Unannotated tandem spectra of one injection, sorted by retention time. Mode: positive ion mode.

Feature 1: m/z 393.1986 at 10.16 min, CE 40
Ion m/z,RelativeIntensity
84.9603,75
90.9771,64
325.2114,999
326.2156,111
347.2453,171
365.2560,291

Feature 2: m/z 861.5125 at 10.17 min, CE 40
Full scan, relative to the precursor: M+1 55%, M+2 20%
Ion m/z,RelativeIntensity
89.0388,28
99.0351,20
117.0336,63
145.0286,206
149.0600,18
177.0548,347
214.7690,222
251.0918,214
273.0737,160
300.9652,63
411.1815,18
611.4240,33
667.4547,70
861.5110,999

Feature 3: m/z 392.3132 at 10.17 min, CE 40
Ion m/z,RelativeIntensity
56.9656,55
84.9603,280
96.9841,70
109.9916,50
128.0018,49
266.1439,50
325.2115,389
344.2260,71
346.2420,676
347.2455,95
362.2366,92
364.2524,984
365.2569,138
392.3128,999

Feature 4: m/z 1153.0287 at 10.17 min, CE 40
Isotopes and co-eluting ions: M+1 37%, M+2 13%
Ion m/z,RelativeIntensity
236.1009,218
300.9475,999
301.0031,398
559.5163,868
560.5200,932
712.8522,377
745.0863,231
817.6194,292

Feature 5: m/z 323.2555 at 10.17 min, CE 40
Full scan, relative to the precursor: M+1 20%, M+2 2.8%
Ion m/z,RelativeIntensity
93.9176,10
294.0427,13
300.9744,23
310.6800,11
323.2557,999

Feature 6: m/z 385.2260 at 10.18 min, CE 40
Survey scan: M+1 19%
Ion m/z,RelativeIntensity
56.9656,251
71.9526,48
84.9602,148
146.9959,41
215.2197,70
295.1945,199
313.2050,999
314.2083,87
327.2213,70
331.2153,324
339.2205,68
385.2257,550

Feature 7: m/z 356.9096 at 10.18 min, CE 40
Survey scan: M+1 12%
Ion m/z,RelativeIntensity
73.0474,90
90.9771,999
91.0580,67
220.9347,520
287.0067,47
288.9221,607
300.9547,78

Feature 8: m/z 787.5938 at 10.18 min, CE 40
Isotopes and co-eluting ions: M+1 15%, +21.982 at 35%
Ion m/z,RelativeIntensity
60.0819,42
86.0970,253
87.1007,51
125.0001,212
184.0735,999
185.0770,328
186.0780,249
300.9599,94

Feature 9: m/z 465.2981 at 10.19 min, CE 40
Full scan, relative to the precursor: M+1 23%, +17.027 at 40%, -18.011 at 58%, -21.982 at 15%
Ion m/z,RelativeIntensity
64.9779,370
90.9772,364
213.1639,278
216.1170,244
300.9417,908
300.9855,775
329.2423,369
433.3478,333
447.2865,999

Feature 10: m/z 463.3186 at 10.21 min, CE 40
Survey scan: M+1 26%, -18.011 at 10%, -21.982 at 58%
Ion m/z,RelativeIntensity
55.0550,11
57.0705,20
64.9780,25
81.0703,18
109.1013,13
124.9375,24
177.0913,19
191.0326,12
200.9528,13
300.9413,17
300.9799,17
327.2227,15
445.3714,17
463.3165,999

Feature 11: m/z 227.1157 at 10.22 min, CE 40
Ion m/z,RelativeIntensity
90.9769,999
158.9641,187

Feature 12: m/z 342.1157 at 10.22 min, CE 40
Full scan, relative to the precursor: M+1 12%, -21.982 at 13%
Ion m/z,RelativeIntensity
90.9771,19
181.0501,8
213.8581,70
283.2602,5
300.9718,17
328.2249,7
342.1160,999

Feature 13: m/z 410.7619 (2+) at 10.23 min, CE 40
Ion m/z,RelativeIntensity
81.0705,128
86.0970,502
95.0860,113
125.0001,183
163.0154,168
300.9498,126
317.1794,129
319.1945,999
320.1986,161
337.2050,713
338.2075,132
502.3292,752
503.3323,177
504.3427,142

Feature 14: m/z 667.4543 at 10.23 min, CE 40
Ion m/z,RelativeIntensity
61.9819,14
90.9767,49
300.9626,47
317.2073,58
373.2339,35
593.2769,15
599.4284,222
600.4269,35
621.4070,36
667.4523,999

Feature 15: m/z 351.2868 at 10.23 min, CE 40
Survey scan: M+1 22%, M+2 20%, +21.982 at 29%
Ion m/z,RelativeIntensity
56.9655,176
71.9525,44
90.9771,282
110.9759,86
218.8696,41
220.9353,40
282.9063,136
300.9542,75
319.1943,999
320.1964,92
337.2050,784
338.2012,41
338.2448,109
351.2890,381

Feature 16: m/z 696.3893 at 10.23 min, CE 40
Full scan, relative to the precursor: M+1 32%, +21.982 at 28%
Ion m/z,RelativeIntensity
90.9772,71
162.0549,62
166.0323,72
168.0121,82
194.0273,564
196.0437,72
197.0151,80
198.0230,63
297.0549,60
300.9680,104
446.3057,164
464.3204,220
549.3356,999
621.3544,88

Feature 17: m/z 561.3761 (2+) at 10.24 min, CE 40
Ion m/z,RelativeIntensity
90.9771,216
220.9346,182
249.1095,214
288.9218,308
300.9615,54
305.1356,68
561.3810,999

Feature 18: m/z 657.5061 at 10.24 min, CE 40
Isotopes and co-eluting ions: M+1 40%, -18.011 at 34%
Ion m/z,RelativeIntensity
73.0536,25
73.0574,22
80.9483,29
233.0766,44
238.1873,17
249.8277,21
265.8909,18
300.9093,22
300.9750,61
307.2855,23
319.2243,31
403.8447,22
657.5134,999

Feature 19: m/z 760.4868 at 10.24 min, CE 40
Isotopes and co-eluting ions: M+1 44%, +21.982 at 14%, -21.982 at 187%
Ion m/z,RelativeIntensity
86.0970,227
87.1001,59
124.9377,999
125.0000,207
142.9482,345
176.9925,80
184.0736,982
185.0771,250
186.0782,100
198.9748,85
437.2041,171
448.2198,97
455.2154,132
760.4820,792

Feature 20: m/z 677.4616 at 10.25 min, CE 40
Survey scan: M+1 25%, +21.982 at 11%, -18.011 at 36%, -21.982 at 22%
Ion m/z,RelativeIntensity
56.9655,38
86.0968,42
125.0001,31
184.0737,159
185.0773,26
215.9219,128
300.9799,25
313.2041,26
319.1943,138
337.2048,118
365.1956,72
375.2211,46
631.4627,30
677.4613,999

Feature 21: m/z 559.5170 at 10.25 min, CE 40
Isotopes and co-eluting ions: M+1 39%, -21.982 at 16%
Ion m/z,RelativeIntensity
300.9775,9
559.5172,999

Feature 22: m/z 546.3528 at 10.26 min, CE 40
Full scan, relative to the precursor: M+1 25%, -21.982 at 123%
Ion m/z,RelativeIntensity
57.0342,105
57.0707,278
69.0702,69
71.0862,182
81.0704,91
85.1017,133
86.0969,481
95.0860,112
104.1073,80
109.1008,70
146.9818,828
233.0745,71
341.3050,314
487.2794,999

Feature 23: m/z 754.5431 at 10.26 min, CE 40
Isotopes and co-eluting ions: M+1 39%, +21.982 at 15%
Ion m/z,RelativeIntensity
86.0970,256
125.0001,193
154.9417,47
184.0736,999
300.9615,73
754.5468,931

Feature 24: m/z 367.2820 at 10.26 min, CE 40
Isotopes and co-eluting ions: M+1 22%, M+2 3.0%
Ion m/z,RelativeIntensity
215.8775,44
215.9026,10
300.9638,16
367.2818,999

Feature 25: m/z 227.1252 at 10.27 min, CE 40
Ion m/z,RelativeIntensity
90.9770,999
158.9641,180

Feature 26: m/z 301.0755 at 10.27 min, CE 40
Ion m/z,RelativeIntensity
245.0786,55
283.2489,19
283.2814,100
284.2871,21
301.0778,999

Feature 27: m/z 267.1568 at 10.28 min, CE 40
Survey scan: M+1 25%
Ion m/z,RelativeIntensity
57.0704,24
84.9595,19
90.9762,19
96.0885,16
169.0991,20
267.1538,999

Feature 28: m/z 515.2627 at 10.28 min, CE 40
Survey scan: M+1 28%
Ion m/z,RelativeIntensity
74.8840,9
90.9772,119
102.1130,9
142.9386,167
237.0456,9
242.9258,27
282.9666,9
300.9386,15
300.9797,36
395.3110,37
411.3087,14
435.3056,28
447.3228,12
515.2621,999

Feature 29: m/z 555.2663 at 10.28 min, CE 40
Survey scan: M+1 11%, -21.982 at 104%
Ion m/z,RelativeIntensity
90.9770,88
124.9378,123
198.9745,999
463.2196,978
555.2654,868

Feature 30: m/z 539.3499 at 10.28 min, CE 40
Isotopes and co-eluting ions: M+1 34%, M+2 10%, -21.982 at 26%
Ion m/z,RelativeIntensity
57.0705,28
71.0859,24
227.0595,46
245.0697,59
281.2950,103
282.2740,273
283.2813,547
284.2856,204
299.3058,86
300.3091,150
301.3119,54
409.2849,47
539.3473,999

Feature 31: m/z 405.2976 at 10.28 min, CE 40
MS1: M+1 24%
Ion m/z,RelativeIntensity
56.0302,8
64.9781,152
87.0684,11
90.9770,19
200.9524,135
215.8232,51
215.8498,41
298.8479,9
300.9821,14
360.3250,21
405.2973,999

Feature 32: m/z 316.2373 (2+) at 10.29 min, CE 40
Ion m/z,RelativeIntensity
56.9656,211
57.0707,217
67.0549,119
71.0862,182
81.0706,162
95.0861,169
149.0121,112
197.1191,228
213.6244,158
213.6509,258
313.2047,201
316.2336,999
319.1946,620
337.2052,416

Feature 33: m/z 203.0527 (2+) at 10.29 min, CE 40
Ion m/z,RelativeIntensity
58.0659,410
84.9601,24
94.0654,20
119.0853,20
135.0024,39
146.0596,27
147.1167,27
160.0759,69
161.1075,20
171.0630,37
203.0527,999
214.0605,100
214.0869,68
300.9821,29

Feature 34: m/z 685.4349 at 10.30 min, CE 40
Ion m/z,RelativeIntensity
73.0472,402
81.0704,232
91.0577,221
112.0671,222
138.9166,215
153.8077,200
215.9614,188
288.8673,216
300.9498,999
300.9919,291
335.1742,235
359.0290,430
430.0882,276
617.5035,507

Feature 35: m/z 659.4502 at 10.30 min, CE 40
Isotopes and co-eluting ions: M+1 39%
Ion m/z,RelativeIntensity
57.0705,30
71.0857,20
100.9552,17
135.0798,20
263.7680,19
300.9427,39
300.9917,36
311.2091,19
347.1817,61
385.2314,60
386.8798,21
403.2063,19
659.4451,999

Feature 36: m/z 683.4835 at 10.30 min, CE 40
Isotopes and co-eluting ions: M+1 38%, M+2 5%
Ion m/z,RelativeIntensity
73.0474,65
90.9770,122
95.0856,48
300.9483,81
300.9822,67
429.0851,65
615.4956,999
616.4968,140

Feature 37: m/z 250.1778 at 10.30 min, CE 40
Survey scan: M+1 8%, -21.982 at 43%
Ion m/z,RelativeIntensity
88.0762,7
90.9769,13
213.9434,74
250.1776,999

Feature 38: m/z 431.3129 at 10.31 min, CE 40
Ion m/z,RelativeIntensity
90.9771,999
158.9642,388
226.9516,972
431.3128,223

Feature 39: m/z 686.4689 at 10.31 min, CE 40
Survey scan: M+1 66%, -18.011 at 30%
Ion m/z,RelativeIntensity
50.0796,11
63.0242,11
66.9434,11
73.0472,21
191.8706,11
249.9512,12
300.9442,27
300.9836,24
316.8677,14
686.4595,999

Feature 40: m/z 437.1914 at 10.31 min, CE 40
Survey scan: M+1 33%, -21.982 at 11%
Ion m/z,RelativeIntensity
90.9771,218
300.9549,30
301.2114,649
302.2172,33
369.1988,124
437.1918,999

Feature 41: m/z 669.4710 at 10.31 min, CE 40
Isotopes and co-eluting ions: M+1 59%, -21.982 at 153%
Ion m/z,RelativeIntensity
67.0549,18
93.0704,19
159.1637,17
300.9718,56
317.2073,43
373.2346,21
669.4692,999

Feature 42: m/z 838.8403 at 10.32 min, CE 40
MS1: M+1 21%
Ion m/z,RelativeIntensity
146.9819,324
184.0746,730
300.9475,999
300.9980,415
500.3228,349
587.6210,303
825.8685,344

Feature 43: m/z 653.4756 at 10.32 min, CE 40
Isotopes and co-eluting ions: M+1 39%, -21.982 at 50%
Ion m/z,RelativeIntensity
67.0548,8
81.0705,8
300.9473,14
300.9880,10
317.2092,23
653.4752,999

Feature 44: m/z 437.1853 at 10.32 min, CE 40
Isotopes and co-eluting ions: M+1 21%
Ion m/z,RelativeIntensity
90.9771,388
301.2114,999
302.2152,55
369.1990,186
437.1916,518

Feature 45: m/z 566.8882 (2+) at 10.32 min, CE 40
Ion m/z,RelativeIntensity
90.9771,897
158.9643,602
214.3492,132
226.9516,999
282.2751,49
283.2828,82
294.9390,116
301.2101,67
310.3065,58
311.3139,69
362.9265,391
430.9139,78
431.1691,72
499.1572,269

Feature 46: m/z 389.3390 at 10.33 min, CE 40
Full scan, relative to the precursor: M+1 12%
Ion m/z,RelativeIntensity
62.9825,96
64.9781,25
73.0472,17
102.9771,35
120.9875,113
137.0594,70
160.1071,18
300.9423,25
300.9843,48
315.2344,20
333.2486,24
357.0677,40
358.0670,18
389.3387,999

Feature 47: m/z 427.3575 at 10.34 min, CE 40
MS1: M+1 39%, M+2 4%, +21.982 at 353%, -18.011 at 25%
Ion m/z,RelativeIntensity
67.0550,136
69.0706,172
80.9485,164
81.0705,321
83.0862,132
95.0861,346
97.0653,869
107.0859,142
109.0652,806
109.1015,330
137.1326,189
271.2061,222
409.3474,192
427.3616,999

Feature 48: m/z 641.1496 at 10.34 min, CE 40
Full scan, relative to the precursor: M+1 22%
Ion m/z,RelativeIntensity
90.9771,799
158.9635,105
226.9515,262
300.9774,75
301.2114,999
369.1941,102
437.1864,690
573.4159,131

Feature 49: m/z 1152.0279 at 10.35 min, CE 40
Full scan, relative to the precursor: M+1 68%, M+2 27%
Ion m/z,RelativeIntensity
90.0283,131
126.8885,133
300.9157,166
300.9335,211
300.9805,766
307.2547,133
328.2742,154
527.5880,133
559.5142,999
561.2997,163
712.5392,180
740.7357,142
879.9692,142

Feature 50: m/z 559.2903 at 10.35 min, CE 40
Ion m/z,RelativeIntensity
300.9514,255
559.2961,999

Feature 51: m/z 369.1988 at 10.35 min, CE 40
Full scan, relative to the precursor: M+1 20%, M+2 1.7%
Ion m/z,RelativeIntensity
90.9771,169
301.2112,999
302.2150,70

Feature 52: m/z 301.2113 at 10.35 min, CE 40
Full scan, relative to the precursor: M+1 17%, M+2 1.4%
Ion m/z,RelativeIntensity
216.0852,5
301.2113,999

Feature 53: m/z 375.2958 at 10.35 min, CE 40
Ion m/z,RelativeIntensity
279.2177,85
297.2280,102
307.1360,101
309.1513,135
311.1671,98
315.2384,560
316.2407,90
329.1778,534
329.2469,76
330.1810,68
333.2488,999
334.2512,179
347.1887,268
347.2628,108

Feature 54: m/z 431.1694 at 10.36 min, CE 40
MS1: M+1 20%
Ion m/z,RelativeIntensity
90.9771,999
158.9641,156
226.9517,325
301.2114,236
431.1693,267

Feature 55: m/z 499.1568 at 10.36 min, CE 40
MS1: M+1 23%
Ion m/z,RelativeIntensity
90.9771,959
158.9642,83
226.9518,221
300.9707,63
301.2117,245
431.1694,999
499.1561,293

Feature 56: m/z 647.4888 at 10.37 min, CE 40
Ion m/z,RelativeIntensity
90.9771,75
301.2112,999
302.2147,62
369.1989,92
579.4333,216
647.4900,105

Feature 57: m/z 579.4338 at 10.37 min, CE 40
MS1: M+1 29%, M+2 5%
Ion m/z,RelativeIntensity
301.2113,999
579.4348,83

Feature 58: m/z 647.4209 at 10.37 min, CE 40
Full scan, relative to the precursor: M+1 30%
Ion m/z,RelativeIntensity
90.9772,70
301.2116,999
302.2158,57
369.1993,95
579.4343,215

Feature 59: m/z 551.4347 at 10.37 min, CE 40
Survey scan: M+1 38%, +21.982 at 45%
Ion m/z,RelativeIntensity
56.9656,144
295.1949,201
313.2050,999
327.2208,85
331.2158,326

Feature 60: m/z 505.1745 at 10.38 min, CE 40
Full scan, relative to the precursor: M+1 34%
Ion m/z,RelativeIntensity
86.0969,75
90.9772,556
158.9647,94
226.9520,75
300.9488,147
301.2115,999
369.1992,440
437.1865,471

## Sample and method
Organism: Triticum aestivum
Instrument: Thermo Q Exactive HF-X Orbitrap
Extract: 80% methanol
Strain: Zhengmai 7698
Material: grain
Method: positive polarity, C18
Sample: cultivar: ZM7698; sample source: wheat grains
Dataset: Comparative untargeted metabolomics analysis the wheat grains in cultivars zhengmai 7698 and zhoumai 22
